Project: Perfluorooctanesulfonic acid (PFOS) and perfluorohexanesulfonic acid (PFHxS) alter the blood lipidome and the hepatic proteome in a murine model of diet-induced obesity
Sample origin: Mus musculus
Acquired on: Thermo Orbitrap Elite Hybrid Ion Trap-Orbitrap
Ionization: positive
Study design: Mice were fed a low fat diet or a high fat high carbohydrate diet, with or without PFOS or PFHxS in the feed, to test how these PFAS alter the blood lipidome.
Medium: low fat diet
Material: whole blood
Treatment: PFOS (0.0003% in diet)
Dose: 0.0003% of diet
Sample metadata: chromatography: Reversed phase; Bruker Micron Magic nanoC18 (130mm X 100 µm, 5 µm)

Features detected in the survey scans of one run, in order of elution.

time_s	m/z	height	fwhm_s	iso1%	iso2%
2039	725.466	8.0e2	26	-	-
2040	413.096	6.8e3	83	-	-
2040	362.024	3.4e3	95	-	-
2040	457.128	3.0e3	19	-	-
2040	352.267	2.6e3	57	-	-
2040	567.047	1.7e3	85	-	-
2040	850.249	1.5e3	118	-	-
2040	659.396	1.5e3	163	-	-
2040	359.182	1.3e3	117	-	-
2040	401.267	1.2e3	141	-	-
2040	445.256	1.1e3	46	-	-
2040	459.024	9.8e2	41	-	-
2040	650.438	8.1e2	10	-	-
2040	721.942	7.4e2	17	-	-
2040	467.261	7.2e2	14	-	-
2042	353.173	1.3e4	12	-	-
2042	367.136	1.2e4	12	19	-
2042	389.251	9.6e3	12	18	-
2042	459.271	1.8e3	107	-	-
2042	421.220	1.6e3	123	-	-
2042	429.261	1.1e3	58	-	-
2042	447.271	1.0e3	48	-	-
2042	852.248	9.1e2	60	-	-
2045	556.172	1.4e4	122	-	-
2045	374.114	9.0e3	11	19	-
2045	418.995	8.2e3	164	-	-
2045	623.154	2.9e3	10	-	-
2045	401.020	1.7e3	50	-	-
2045	374.102	1.3e3	53	-	-
2045	522.354	9.5e2	46	-	-
2045	566.069	7.3e2	12	-	-
2049	441.152	9.8e3	10	18	-
2049	353.230	4.1e3	14	-	-
2049	401.230	2.5e3	67	-	-
2049	521.117	2.5e3	166	49	-
2049	390.275	2.4e3	13	-	-
2049	400.057	1.2e3	118	-	-
2049	358.049	1.1e3	96	-	-
2049	851.250	1.0e3	81	-	-
2049	479.261	9.9e2	55	-	-
2049	406.138	9.7e2	38	-	-
2049	352.218	9.5e2	45	-	-
2049	545.343	8.4e2	26	-	-
2049	699.928	7.8e2	27	-	-
2049	483.152	7.5e2	13	-	-
2050	480.157	5.6e3	93	37	-
2050	353.100	5.5e3	10	-	-
2050	615.177	2.7e3	11	-	-
2050	387.250	2.0e3	135	-	-
2050	382.100	1.3e3	149	-	-
2050	435.272	9.8e2	73	-	-
2050	354.040	9.5e2	13	-	-
2050	724.450	9.1e2	42	-	-
2051	537.148	7.6e3	126	37	27
2051	375.097	5.6e3	10	-	-
2051	557.173	4.7e3	119	32	-
2051	397.078	3.7e3	93	-	-
2051	433.277	2.8e3	11	-	-
2051	361.266	1.4e3	101	-	-
2051	445.292	1.4e3	131	-	-
2051	405.188	1.4e3	100	-	-
2051	362.913	1.3e3	143	-	-
2051	404.979	1.2e3	128	-	-
2051	427.089	1.0e3	98	-	-
2051	459.803	9.9e2	20	-	-
2051	423.148	9.8e2	97	-	-
2051	359.251	9.1e2	29	-	-
2051	416.214	7.6e2	18	-	-
2053	389.112	1.3e4	38	20	19
2053	501.076	9.1e3	10	32	18
2053	421.256	8.4e3	10	23	-
2053	425.214	3.6e3	107	-	-
2053	379.263	1.9e3	98	-	-
2053	363.252	1.8e3	13	-	-
2053	633.079	1.7e3	8	-	-
2053	395.105	1.5e3	16	-	-
2053	367.074	1.5e3	19	-	-
2053	428.322	1.3e3	8	-	-
2053	352.981	1.3e3	27	-	-
2053	437.151	1.3e3	18	-	-
2053	649.240	1.2e3	14	-	-
2053	541.206	1.0e3	7	-	-
2053	395.241	9.8e2	104	-	-
2053	443.031	9.8e2	63	-	-
2053	403.209	9.3e2	78	-	-
2053	831.549	7.8e2	19	-	-
2055	353.041	6.0e3	36	-	-
2055	473.039	5.9e3	87	30	19
2055	427.059	3.2e3	45	-	-
2055	417.017	2.3e3	71	-	-
2055	401.058	2.2e3	18	-	-
2055	433.047	2.0e3	122	-	-
2055	461.212	1.8e3	16	-	-
2055	399.005	1.7e3	72	-	-
2055	423.136	1.6e3	13	-	-
2055	396.976	1.5e3	47	-	-
2055	369.012	1.2e3	143	-	-
2055	517.049	9.9e2	26	-	-
2055	419.315	9.3e2	37	-	-
2055	433.065	9.3e2	11	-	-
